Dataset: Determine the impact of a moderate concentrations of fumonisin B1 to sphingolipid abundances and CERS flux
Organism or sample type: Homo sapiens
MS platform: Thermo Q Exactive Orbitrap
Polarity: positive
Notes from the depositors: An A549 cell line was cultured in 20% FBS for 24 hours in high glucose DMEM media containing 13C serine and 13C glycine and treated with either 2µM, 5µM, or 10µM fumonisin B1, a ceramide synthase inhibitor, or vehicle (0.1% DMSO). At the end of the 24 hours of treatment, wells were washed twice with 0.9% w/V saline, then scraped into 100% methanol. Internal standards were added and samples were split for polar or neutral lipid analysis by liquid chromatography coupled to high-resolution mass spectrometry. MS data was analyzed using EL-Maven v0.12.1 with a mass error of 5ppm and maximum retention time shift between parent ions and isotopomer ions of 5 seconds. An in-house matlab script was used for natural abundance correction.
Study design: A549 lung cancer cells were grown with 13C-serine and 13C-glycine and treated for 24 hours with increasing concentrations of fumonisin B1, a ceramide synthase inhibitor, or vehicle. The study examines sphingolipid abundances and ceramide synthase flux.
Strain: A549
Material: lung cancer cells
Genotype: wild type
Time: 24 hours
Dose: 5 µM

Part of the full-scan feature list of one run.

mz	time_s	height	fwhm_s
561.277	532	1.6e5	12
473.282	533	1.7e6	5
417.219	533	2.9e5	5
490.309	533	1.9e5	5
340.394	535	1.6e5	15
395.389	537	1.4e6	5
412.415	537	7.0e5	5
417.371	537	3.3e5	5
408.309	539	4.1e5	5
334.311	539	1.8e5	10
948.721	539	1.5e5	6
327.290	540	1.7e5	7
306.277	541	1.5e5	5
552.403	541	6.0e5	5
474.314	541	1.9e5	5
463.415	542	1.9e5	8
379.318	543	2.2e5	5
313.274	544	2.2e5	6
355.321	544	2.1e5	5
904.694	544	1.9e5	5
357.300	544	2.8e5	4
379.282	545	2.3e5	5
465.431	547	4.7e5	8
447.420	547	3.1e5	9
860.668	547	2.7e5	5
482.457	547	2.7e5	8
487.413	549	1.8e5	9
489.428	549	1.3e6	5
467.446	550	3.9e5	5
484.473	550	3.8e5	5
503.444	550	2.7e5	7
449.436	550	1.6e5	7
381.298	551	9.7e5	5
359.316	551	5.3e5	5
341.305	551	4.6e5	6
376.342	551	2.7e5	5
332.292	551	7.4e5	5
927.461	552	2.0e5	5
816.642	552	3.4e5	5
657.236	552	2.9e5	4
905.479	553	1.8e5	5
327.289	555	1.8e5	5
399.347	555	1.6e5	6
421.329	556	2.3e5	6
772.615	556	3.4e5	5
312.326	557	4.9e5	5
559.470	557	2.0e5	8
356.316	558	1.4e5	5
702.214	560	9.6e5	4
728.589	560	3.6e5	5
423.323	563	2.9e5	5
342.337	564	2.6e5	5
325.310	564	1.9e5	5
313.321	565	7.4e5	5
311.294	566	4.8e5	5
393.298	566	1.6e5	5
536.408	566	1.6e5	6
684.563	566	3.2e5	5
561.486	567	2.4e5	7
358.308	568	5.6e5	4
319.299	568	3.4e5	5
538.423	569	2.9e5	5
545.454	569	2.5e5	7
540.499	569	3.4e5	7
494.361	570	8.6e5	5
523.472	570	2.9e5	7
516.342	570	2.4e5	5
360.326	570	2.8e5	5
538.324	570	1.9e5	5
1139.159	570	1.5e5	5
640.536	571	5.5e5	4
704.530	571	1.8e5	6
441.334	571	3.3e5	5
663.454	571	2.8e5	5
617.512	571	2.1e5	7
497.382	571	1.7e5	30
704.516	571	1.5e5	10
358.331	572	2.7e5	5
440.322	572	2.0e5	6
429.240	573	1.8e6	5
819.517	573	7.6e5	4
436.342	573	4.4e5	5
383.331	573	2.7e5	4
449.337	573	2.2e5	6
408.311	573	2.1e5	3
666.619	573	2.1e5	43
422.326	573	1.8e5	4
1189.706	573	1.7e5	3
357.147	573	1.6e5	20
690.500	573	1.6e5	4
1372.810	573	1.5e5	4
538.444	573	2.5e5	5
575.502	573	2.2e5	10
923.503	573	2.0e5	4
495.269	573	1.5e5	6
901.521	574	3.0e5	4
783.575	575	2.0e5	4
371.316	576	1.4e6	6
710.455	576	1.8e5	4
693.428	576	1.4e5	4
388.342	577	2.8e5	7
393.297	577	2.5e5	6
596.510	577	3.1e5	5
730.547	578	4.3e5	5
752.529	578	2.3e5	6
505.462	578	2.3e5	6
360.290	580	2.9e5	4
320.292	581	4.5e5	4
609.629	581	3.8e5	4
358.368	581	2.0e5	4
623.645	582	1.3e6	4
334.308	582	1.2e6	5
407.349	582	2.3e5	5
645.627	582	2.1e5	3
387.362	582	1.8e5	5
552.484	583	2.4e5	5
336.290	585	2.9e5	5
749.544	585	2.2e5	5
319.263	585	2.1e5	4
695.444	585	1.6e5	5
368.425	586	9.2e5	23
776.297	588	1.2e6	7
798.279	589	7.2e5	7
508.458	589	1.9e5	4
435.420	590	2.1e5	6
540.326	591	8.9e5	6
580.434	591	1.4e5	5
350.342	591	2.1e5	4
571.397	591	1.9e5	5
730.255	591	1.8e5	5
561.256	591	1.6e5	7
545.282	592	1.1e6	7
369.352	592	2.8e5	28
459.417	592	2.7e5	5
437.435	592	1.5e6	5
454.462	592	7.9e5	5
792.292	592	2.6e5	6
814.274	592	2.1e5	5
766.544	593	4.2e5	5
749.544	594	4.3e5	5
698.455	594	2.1e5	5
681.428	595	2.7e5	5
705.916	595	1.9e5	4
522.473	595	1.7e5	6
1389.848	595	1.5e5	4
1387.839	596	5.2e5	5
1365.858	596	5.1e5	6
772.302	596	3.0e5	8
505.462	596	2.7e5	10
606.449	596	2.7e5	7
790.312	596	2.2e5	9
681.391	596	1.8e5	4
700.885	597	1.2e6	5
1382.884	597	5.3e5	5
678.904	597	2.5e5	3
1388.843	597	3.8e5	5
414.358	597	2.6e5	4
1400.765	597	2.1e5	4
810.528	597	1.8e5	13
689.895	597	1.7e5	4
680.889	598	2.6e5	4
460.415	598	2.4e5	4
774.564	598	1.6e5	8
776.232	598	1.2e6	5
489.467	598	3.9e5	6
860.633	598	2.3e5	4
547.472	598	2.2e5	12
1394.754	598	1.9e5	3
719.862	598	1.5e5	4
708.867	598	1.5e5	3
616.463	598	1.5e5	7
775.285	599	1.1e6	14
796.263	599	1.1e6	6
711.877	599	7.3e5	5
619.529	599	1.6e5	9
533.492	599	1.5e5	15
524.504	599	4.5e5	7
647.512	599	4.2e5	4
355.368	599	3.9e5	5
442.327	599	2.7e5	5
577.519	599	2.0e5	20
587.501	599	1.5e5	4
376.297	600	9.4e5	5
1034.993	600	6.5e5	3
383.400	600	4.5e5	3
568.530	600	3.9e5	6
369.384	600	2.8e5	4
645.544	600	2.3e5	6
1066.544	600	2.2e5	4
546.494	600	2.0e5	6
1169.717	600	2.0e5	4
436.310	600	2.0e5	5
340.356	600	1.5e5	5
540.535	600	1.4e5	5
531.475	600	1.8e6	5
744.562	600	1.4e6	6
507.477	600	7.1e5	6
529.459	600	5.9e5	4
846.827	600	4.0e5	4
385.346	600	3.6e5	4
580.515	600	3.6e5	7
1006.662	600	3.0e5	6
411.362	600	2.0e5	7
616.428	600	1.8e5	4
303.304	601	1.0e6	5
766.544	601	5.2e5	6
429.373	601	5.2e5	6
526.520	601	4.9e5	5
304.308	601	4.5e5	4
509.493	601	4.5e5	5
545.491	601	3.4e5	4
868.809	601	2.8e5	4
605.551	601	1.8e5	4
649.661	601	1.7e5	5
333.300	601	1.6e5	5
362.217	601	1.4e5	5
1175.704	601	1.2e6	5
969.439	601	2.6e5	4
491.482	601	2.4e5	6
377.301	601	2.2e5	6
797.267	601	1.9e5	4
911.482	602	1.1e6	9
788.297	602	4.1e5	11
748.548	602	2.1e5	9
446.399	602	1.8e5	7
860.544	602	4.6e5	12
906.475	602	2.2e5	5
996.802	602	1.7e5	24
542.478	602	1.6e5	5
865.500	603	3.7e5	12
449.360	603	2.7e5	5
836.544	603	3.4e5	10
601.517	603	3.0e5	9
427.378	603	1.6e5	6
690.500	603	1.5e5	15
438.439	604	1.4e5	6
789.300	604	1.6e5	4
579.535	604	1.4e5	7
822.516	605	1.7e6	5
844.497	605	5.4e5	5
750.565	605	1.6e5	5
817.560	605	1.4e6	5
800.533	605	9.9e5	4
1229.738	605	2.0e5	5
543.514	605	1.4e5	5
1690.032	605	1.4e5	3
831.497	606	6.2e5	5
824.581	606	2.0e5	23
541.531	607	2.0e5	5
825.507	608	2.0e5	7
747.495	608	1.1e6	6
769.477	608	4.2e5	5
1375.844	608	4.1e5	4
866.503	608	2.0e5	9
843.518	608	1.6e5	4
1380.799	609	3.9e5	5
776.298	609	1.6e5	2
1358.816	609	2.7e5	5
841.500	609	2.1e5	11
419.316	610	8.1e5	17
673.528	610	6.6e5	5
939.597	610	2.4e5	5
756.310	610	2.3e5	12
350.342	610	1.9e5	4
955.570	610	1.6e5	4
888.567	610	1.4e5	12
934.641	610	1.6e6	5
441.298	610	2.0e5	15
472.113	610	1.5e5	5
387.289	611	2.3e5	13
695.508	611	1.5e5	11
638.557	611	1.5e5	7
1155.737	612	1.8e5	4
539.498	612	2.2e5	5
554.342	612	2.2e5	8
750.475	612	1.4e5	4
729.544	613	1.8e6	5
328.321	613	1.2e6	4
756.481	613	7.0e5	5
712.518	613	4.5e5	5
1195.223	613	3.5e5	5
603.534	613	2.8e5	10
659.559	613	1.5e5	18
879.500	614	2.2e5	5
597.488	614	4.0e5	6
798.564	614	2.9e5	8
874.544	614	2.3e5	5
711.492	614	2.0e5	5
776.581	615	1.4e6	5
676.492	615	2.9e5	10
851.523	615	3.4e5	7
566.455	616	4.5e5	5
876.291	616	4.0e5	6
812.544	616	3.2e5	11
817.500	616	2.9e5	11
913.498	616	2.5e5	13
862.560	616	2.4e5	15
785.507	616	1.6e5	6
858.281	617	5.4e5	6
427.357	617	2.3e5	6
898.273	617	1.5e5	6
522.392	617	1.5e5	5
388.357	618	1.6e5	4
892.519	618	3.2e5	17
887.564	619	4.5e5	17
582.546	619	2.7e5	8
587.502	619	2.6e5	8
567.324	619	2.3e5	4
645.368	619	3.4e5	4
719.570	619	2.9e5	6
661.528	620	4.1e5	5
640.413	620	3.8e5	5
565.519	620	2.5e5	8
774.565	620	2.4e5	7
756.311	620	1.6e5	7
735.565	620	1.5e5	6
853.482	620	2.3e5	6
573.488	620	1.5e5	17
831.500	621	5.9e5	6
826.545	621	5.4e5	6
809.518	621	3.1e5	7
795.518	621	1.9e5	6
777.507	622	2.2e5	5
691.539	622	1.8e5	4
549.488	623	1.8e6	10
758.287	623	1.0e6	5
713.612	623	2.5e5	5
793.324	623	1.9e5	4
838.560	623	1.8e6	10
1571.887	623	9.6e5	5
797.437	623	9.1e5	5
1184.772	623	8.1e5	5
786.447	623	7.5e5	5
339.289	623	6.1e5	7
1549.905	623	4.7e5	5
366.140	623	4.4e5	5
551.559	623	3.7e5	5
783.969	623	3.1e5	5
808.429	623	3.0e5	5
1166.762	623	2.8e5	5
760.558	623	1.9e5	5
352.357	623	1.6e5	5
1078.745	623	1.5e5	5
875.665	623	1.5e5	5
843.515	624	1.2e6	11
1566.931	624	5.9e5	4
777.441	624	4.7e5	6
865.497	624	3.2e5	14
766.450	624	2.6e5	4
694.429	624	2.1e5	4
852.527	624	2.0e5	5
1258.809	624	1.8e5	5
611.504	624	1.6e5	7
794.430	624	1.4e5	5
874.275	624	8.5e5	14
463.378	624	1.7e5	7
926.577	624	1.7e5	4
884.566	625	3.7e5	5
906.547	625	1.6e5	4
750.565	626	7.2e5	5
530.376	626	1.6e5	5
734.497	626	5.5e5	9
492.327	626	2.0e5	5
680.523	626	1.7e5	5
772.547	626	1.6e5	5
759.489	627	6.2e5	9
902.577	627	4.9e5	4
791.308	627	4.9e5	5
893.532	627	2.1e5	9
879.498	627	4.4e5	7
781.471	627	1.9e5	9
888.577	628	3.2e5	4
857.516	629	1.7e6	7
850.252	629	1.2e6	5
835.534	629	1.1e6	7
1415.871	629	6.2e5	5
1410.916	629	5.4e5	5
854.567	629	3.1e5	7
636.497	629	2.7e5	5
739.514	629	2.1e5	9
845.523	629	1.8e5	15
821.534	629	7.0e5	10
1393.889	629	5.7e5	4
710.512	629	2.9e5	5
880.501	629	2.3e5	8
488.395	629	2.2e5	6
803.523	630	9.0e5	6
1384.833	630	3.0e5	4
883.535	630	2.8e5	3
786.573	630	1.7e5	3
623.504	630	1.3e6	5
900.560	630	1.1e6	5
853.564	630	9.3e5	8
905.517	630	7.4e5	4
433.331	630	3.2e5	14
1401.861	630	2.7e5	4
445.368	630	2.3e5	5
342.337	630	1.8e5	4
927.498	630	1.8e5	5
772.302	631	1.7e5	3
